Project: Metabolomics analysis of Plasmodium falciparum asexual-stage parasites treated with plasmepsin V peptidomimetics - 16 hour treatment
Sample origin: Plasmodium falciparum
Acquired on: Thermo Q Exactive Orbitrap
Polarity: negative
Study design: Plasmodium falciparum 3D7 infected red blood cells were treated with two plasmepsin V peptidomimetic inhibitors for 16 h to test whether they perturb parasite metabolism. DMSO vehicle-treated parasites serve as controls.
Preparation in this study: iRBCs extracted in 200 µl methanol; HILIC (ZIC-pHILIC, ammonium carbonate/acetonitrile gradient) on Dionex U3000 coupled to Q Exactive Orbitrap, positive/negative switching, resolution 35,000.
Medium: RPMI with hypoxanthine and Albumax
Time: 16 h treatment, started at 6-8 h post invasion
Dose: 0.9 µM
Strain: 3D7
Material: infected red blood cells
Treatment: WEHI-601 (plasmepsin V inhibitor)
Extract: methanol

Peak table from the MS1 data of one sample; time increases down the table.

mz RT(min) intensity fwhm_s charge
213.077 4.63 5.5e4 8 -
229.108 4.63 5.4e4 11 -
127.040 4.63 5.2e4 6 -
432.181 4.65 3.4e5 4 -
101.061 4.65 3.3e5 5 -
143.071 4.65 3.0e5 5 -
474.192 4.65 2.7e5 4 -
350.041 4.65 2.4e5 5 -
639.345 4.65 2.3e5 5 -
173.082 4.65 2.1e5 6 -
198.077 4.65 2.1e5 4 -
143.035 4.65 1.5e5 7 -
157.051 4.65 1.4e5 5 -
159.102 4.65 1.1e5 4 -
257.151 4.65 9.9e4 6 -
286.141 4.65 9.4e4 3 -
172.098 4.65 6.3e4 12 -
224.166 4.66 1.7e5 9 -
170.082 4.66 1.5e5 5 -
261.136 4.66 1.5e5 8 -
206.959 4.66 1.0e5 7 -
122.952 4.66 5.8e4 33 -
188.957 4.69 2.3e5 76 -
102.990 4.69 1.2e5 60 -
142.982 4.69 1.1e5 4 -
312.011 4.69 1.0e5 6 -
225.184 4.69 9.7e4 5 -
201.077 4.69 8.7e4 11 -
740.524 4.71 2.8e5 39 -
164.964 4.71 9.2e4 20 -
156.943 4.71 7.7e4 5 -
296.908 4.72 2.7e5 72 -
695.510 4.72 1.9e5 11 1
431.869 4.72 1.1e5 9 -
169.098 4.74 2.3e5 39 -
163.964 4.74 1.1e5 6 -
537.507 4.74 1.1e5 8 -
325.904 4.74 7.8e4 6 -
167.961 4.75 2.2e5 67 -
715.513 4.75 1.3e5 14 -
